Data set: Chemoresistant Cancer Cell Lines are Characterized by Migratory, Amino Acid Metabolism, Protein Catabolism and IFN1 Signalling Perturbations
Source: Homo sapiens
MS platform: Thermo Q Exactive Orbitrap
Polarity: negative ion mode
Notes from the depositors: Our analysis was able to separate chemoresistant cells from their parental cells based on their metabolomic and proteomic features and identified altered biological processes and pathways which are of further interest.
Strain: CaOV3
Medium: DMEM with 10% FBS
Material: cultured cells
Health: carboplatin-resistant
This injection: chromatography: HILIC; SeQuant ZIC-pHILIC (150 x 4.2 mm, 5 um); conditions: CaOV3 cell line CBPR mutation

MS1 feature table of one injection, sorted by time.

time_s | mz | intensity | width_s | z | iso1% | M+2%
901 | 436.9300 | 1.8e6 | 15 | - | - | -
901 | 236.0149 | 1.3e6 | 11 | - | - | -
901 | 332.9640 | 1.3e6 | 13 | - | - | -
901 | 183.0353 | 1.1e6 | 8 | - | - | -
901 | 476.9234 | 8.7e5 | 13 | - | - | -
901 | 196.9128 | 8.7e5 | 23 | - | - | -
901 | 504.8440 | 8.1e5 | 14 | - | - | -
901 | 322.9332 | 7.6e5 | 11 | - | - | -
901 | 554.8382 | 6.1e5 | 10 | - | - | -
902 | 181.0384 | 2.3e6 | 13 | - | - | -
902 | 229.0441 | 2.3e6 | 14 | - | - | -
902 | 484.9362 | 1.1e6 | 16 | - | - | -
902 | 253.9812 | 9.1e5 | 13 | - | - | -
902 | 380.9125 | 6.5e5 | 7 | - | - | -
902 | 600.7737 | 6.4e5 | 6 | - | - | -
902 | 280.8957 | 6.2e5 | 7 | - | - | -
903 | 207.0361 | 4.2e6 | 14 | - | - | -
903 | 260.9789 | 4.0e6 | 13 | - | - | -
903 | 282.9607 | 3.3e6 | 14 | - | - | -
903 | 342.9163 | 2.2e6 | 11 | - | - | -
903 | 318.9369 | 2.0e6 | 12 | - | - | -
903 | 226.9995 | 2.0e6 | 15 | - | - | -
903 | 127.0512 | 2.0e6 | 12 | - | - | -
903 | 390.9220 | 1.6e6 | 15 | - | - | -
903 | 251.0259 | 1.4e6 | 16 | - | - | -
903 | 398.8779 | 1.0e6 | 16 | - | - | -
903 | 472.9075 | 9.0e5 | 14 | - | - | -
903 | 537.8676 | 8.0e5 | 9 | - | - | -
903 | 453.8143 | 7.4e5 | 11 | - | - | -
903 | 176.0449 | 7.0e5 | 8 | - | - | -
903 | 438.9263 | 6.7e5 | 11 | - | - | -
903 | 451.9965 | 6.3e5 | 5 | - | - | -
904 | 428.9183 | 1.1e6 | 15 | - | - | -
904 | 146.0581 | 1.1e6 | 14 | - | - | -
904 | 376.8967 | 9.0e5 | 12 | - | - | -
904 | 372.9559 | 6.4e5 | 11 | - | - | -
905 | 459.8245 | 8.8e5 | 25 | - | - | -
905 | 394.0367 | 7.7e5 | 5 | - | - | -
905 | 344.9138 | 6.3e5 | 12 | - | - | -
906 | 102.0559 | 1.3e6 | 11 | - | - | -
906 | 197.0221 | 1.1e6 | 32 | - | - | -
906 | 359.0445 | 1.1e6 | 8 | - | - | -
906 | 505.8269 | 1.0e6 | 10 | - | - | -
906 | 601.8396 | 9.9e5 | 12 | - | - | -
906 | 659.7975 | 8.0e5 | 7 | - | - | -
906 | 314.0972 | 6.8e5 | 7 | - | - | -
906 | 97.9730 | 6.3e5 | 5 | - | - | -
907 | 283.9449 | 4.5e6 | 11 | - | - | -
907 | 343.9002 | 2.5e6 | 11 | - | - | -
907 | 391.9062 | 2.1e6 | 11 | - | - | -
907 | 447.8679 | 2.0e6 | 10 | - | - | -
907 | 449.8646 | 1.8e6 | 11 | - | - | -
907 | 381.8956 | 1.6e6 | 10 | - | - | -
907 | 261.9629 | 1.5e6 | 12 | - | - | -
907 | 507.8247 | 1.4e6 | 13 | - | - | -
907 | 477.9069 | 1.4e6 | 10 | - | - | -
907 | 401.8591 | 1.3e6 | 10 | - | - | -
907 | 497.8706 | 1.3e6 | 9 | - | - | -
907 | 489.3031 | 1.2e6 | 50 | - | - | -
907 | 252.0099 | 9.8e5 | 7 | - | - | -
907 | 345.8978 | 9.5e5 | 11 | - | - | -
907 | 593.8244 | 7.4e5 | 7 | - | - | -
907 | 283.8875 | 6.7e5 | 35 | - | - | -
907 | 321.9188 | 6.3e5 | 9 | - | - | -
908 | 331.9503 | 4.6e6 | 12 | - | - | -
908 | 313.9846 | 4.1e6 | 12 | - | - | -
908 | 265.9787 | 4.0e6 | 11 | - | - | -
908 | 128.0352 | 3.9e6 | 14 | - | - | -
908 | 379.9557 | 3.7e6 | 12 | - | - | -
908 | 227.9832 | 3.1e6 | 10 | - | - | -
908 | 285.9419 | 2.8e6 | 10 | - | - | -
908 | 429.9017 | 2.0e6 | 10 | - | - | -
908 | 431.8987 | 1.3e6 | 11 | - | - | -
908 | 553.8333 | 1.3e6 | 9 | - | - | -
908 | 591.8853 | 1.2e6 | 10 | - | - | -
908 | 263.9599 | 1.0e6 | 12 | - | - | -
908 | 439.9116 | 9.9e5 | 9 | - | - | -
908 | 441.8527 | 9.4e5 | 9 | - | - | -
908 | 399.8621 | 9.3e5 | 11 | - | - | -
908 | 547.8186 | 7.2e5 | 9 | - | - | -
908 | 415.9331 | 6.3e5 | 6 | - | - | -
908 | 323.9374 | 3.1e6 | 11 | - | - | -
908 | 371.9426 | 3.0e6 | 11 | - | - | -
908 | 437.9139 | 2.5e6 | 11 | - | - | -
908 | 341.9031 | 2.3e6 | 12 | - | - | -
908 | 383.8930 | 1.5e6 | 11 | - | - | -
908 | 333.9478 | 1.5e6 | 12 | - | - | -
908 | 555.8292 | 1.1e6 | 13 | - | - | -
908 | 373.9401 | 1.0e6 | 11 | - | - | -
908 | 439.8545 | 1.0e6 | 10 | - | - | -
908 | 613.7890 | 1.0e6 | 9 | - | - | -
908 | 535.8661 | 9.3e5 | 10 | - | - | -
908 | 435.3193 | 8.0e5 | 5 | - | - | -
908 | 417.0035 | 6.9e5 | 8 | - | - | -
909 | 389.9083 | 2.9e6 | 11 | - | - | -
909 | 419.9484 | 2.4e6 | 13 | - | - | -
909 | 485.9201 | 2.4e6 | 11 | - | - | -
909 | 325.9339 | 2.0e6 | 11 | - | - | -
909 | 495.8730 | 1.8e6 | 12 | - | - | -
909 | 267.9757 | 1.5e6 | 10 | - | - | -
909 | 357.9741 | 1.4e6 | 11 | - | - | -
909 | 543.8795 | 1.3e6 | 14 | - | - | -
909 | 489.8580 | 1.2e6 | 10 | - | - | -
909 | 565.7844 | 8.8e5 | 14 | - | - | -
909 | 569.9046 | 8.4e5 | 12 | - | - | -
909 | 631.8774 | 7.5e5 | 5 | - | - | -
909 | 603.8347 | 6.7e5 | 9 | - | - | -
910 | 487.8605 | 9.0e5 | 12 | - | - | -
910 | 454.3458 | 7.8e5 | 6 | - | - | -
910 | 583.8724 | 7.0e5 | 10 | - | - | -
910 | 483.3258 | 6.9e5 | 8 | - | - | -
910 | 453.8117 | 6.7e5 | 10 | - | - | -
911 | 182.0433 | 1.7e6 | 10 | - | - | -
911 | 649.8442 | 1.1e6 | 9 | - | - | -
911 | 430.3430 | 7.8e5 | 5 | - | - | -
912 | 372.8579 | 9.2e5 | 11 | - | - | -
912 | 286.0600 | 8.6e5 | 12 | - | - | -
912 | 464.8017 | 7.5e5 | 13 | - | - | -
912 | 218.0204 | 6.8e5 | 8 | - | - | -
912 | 355.9192 | 5.9e5 | 9 | - | - | -
912 | 525.9130 | 5.9e5 | 9 | - | - | -
913 | 414.8144 | 1.5e6 | 11 | - | - | -
913 | 506.7549 | 1.2e6 | 14 | - | - | -
913 | 490.7720 | 9.7e5 | 9 | - | - | -
913 | 305.8590 | 8.5e5 | 8 | - | - | -
913 | 288.0075 | 6.8e5 | 6 | - | - | -
913 | 199.8955 | 6.4e5 | 11 | - | - | -
913 | 652.7889 | 6.0e5 | 7 | - | - | -
913 | 401.8358 | 5.8e5 | 9 | - | - | -
914 | 160.0614 | 5.0e6 | 12 | - | - | -
914 | 510.7683 | 3.5e6 | 16 | 1 | 19 | -
914 | 494.8050 | 2.7e6 | 15 | - | - | -
914 | 558.7741 | 1.8e6 | 11 | - | - | -
914 | 407.8122 | 1.3e6 | 12 | - | - | -
914 | 439.7997 | 1.2e6 | 10 | - | - | -
914 | 435.8226 | 1.0e6 | 6 | - | - | -
914 | 710.7476 | 9.9e5 | 11 | - | - | -
914 | 834.6759 | 8.0e5 | 5 | - | - | -
914 | 554.7584 | 7.6e5 | 12 | - | - | -
914 | 463.8025 | 7.4e5 | 15 | - | - | -
914 | 240.0019 | 6.8e5 | 11 | - | - | -
914 | 520.7825 | 6.0e5 | 9 | - | - | -
915 | 460.7677 | 3.1e6 | 16 | - | - | -
915 | 440.7983 | 2.2e6 | 9 | - | - | -
915 | 632.7019 | 2.1e6 | 12 | - | - | -
915 | 390.8354 | 2.1e6 | 17 | - | - | -
915 | 616.7325 | 1.8e6 | 13 | - | - | -
915 | 680.7074 | 1.5e6 | 14 | - | - | -
915 | 417.7942 | 1.5e6 | 13 | - | - | -
915 | 475.7529 | 1.4e6 | 14 | - | - | -
915 | 387.8160 | 1.3e6 | 14 | - | - | -
915 | 384.8084 | 1.3e6 | 16 | - | - | -
915 | 670.7569 | 9.5e5 | 5 | - | - | -
915 | 523.7596 | 9.1e5 | 7 | - | - | -
915 | 740.6647 | 9.0e5 | 5 | - | - | -
915 | 386.8176 | 8.6e5 | 15 | - | - | -
915 | 606.7807 | 8.3e5 | 7 | - | - | -
915 | 97.9777 | 8.1e5 | 62 | - | - | -
915 | 402.8357 | 7.8e5 | 5 | - | - | -
915 | 408.8100 | 7.7e5 | 9 | - | - | -
915 | 329.8578 | 7.5e5 | 5 | - | - | -
915 | 405.8449 | 7.5e5 | 15 | - | - | -
915 | 446.7983 | 7.2e5 | 10 | - | - | -
915 | 556.7143 | 6.9e5 | 9 | - | - | -
915 | 429.8078 | 6.7e5 | 5 | - | - | -
915 | 676.6875 | 5.9e5 | 9 | - | - | -
915 | 426.7669 | 5.8e5 | 13 | - | - | -
915 | 357.8386 | 5.8e5 | 8 | - | - | -
916 | 424.7671 | 3.7e6 | 16 | - | - | -
916 | 508.7725 | 3.1e6 | 16 | - | - | -
916 | 576.7412 | 2.7e6 | 16 | - | - | -
916 | 568.7258 | 2.6e6 | 13 | - | - | -
916 | 445.7752 | 2.3e6 | 10 | - | - | -
916 | 392.7930 | 1.8e6 | 11 | - | - | -
916 | 604.7821 | 1.8e6 | 11 | - | - | -
916 | 94.9220 | 1.6e6 | 10 | - | - | -
916 | 499.7560 | 1.4e6 | 11 | 1 | 49 | -
916 | 413.7876 | 1.4e6 | 13 | - | - | -
916 | 232.0102 | 1.2e6 | 10 | - | - | -
916 | 400.7886 | 1.1e6 | 25 | - | - | -
916 | 459.7919 | 9.9e5 | 11 | - | - | -
916 | 378.8333 | 9.9e5 | 13 | - | - | -
916 | 488.7702 | 9.5e5 | 11 | - | - | -
916 | 411.7901 | 9.5e5 | 10 | - | - | -
916 | 551.7388 | 9.4e5 | 12 | - | - | -
916 | 415.7966 | 9.2e5 | 6 | - | - | -
916 | 376.8642 | 8.8e5 | 5 | - | - | -
916 | 430.8145 | 8.2e5 | 10 | - | - | -
916 | 548.7296 | 7.8e5 | 8 | - | - | -
916 | 272.0030 | 7.5e5 | 8 | - | - | -
916 | 358.8372 | 7.5e5 | 10 | - | - | -
916 | 612.7176 | 7.5e5 | 6 | - | - | -
916 | 282.8744 | 7.2e5 | 38 | - | - | -
916 | 360.8065 | 7.2e5 | 11 | - | - | -
916 | 416.8598 | 7.0e5 | 16 | - | - | -
916 | 189.9426 | 6.8e5 | 12 | - | - | -
916 | 492.7817 | 6.8e5 | 10 | - | - | -
916 | 340.8327 | 6.2e5 | 15 | - | - | -
916 | 521.7620 | 6.1e5 | 9 | - | - | -
916 | 506.7937 | 6.0e5 | 5 | - | - | -
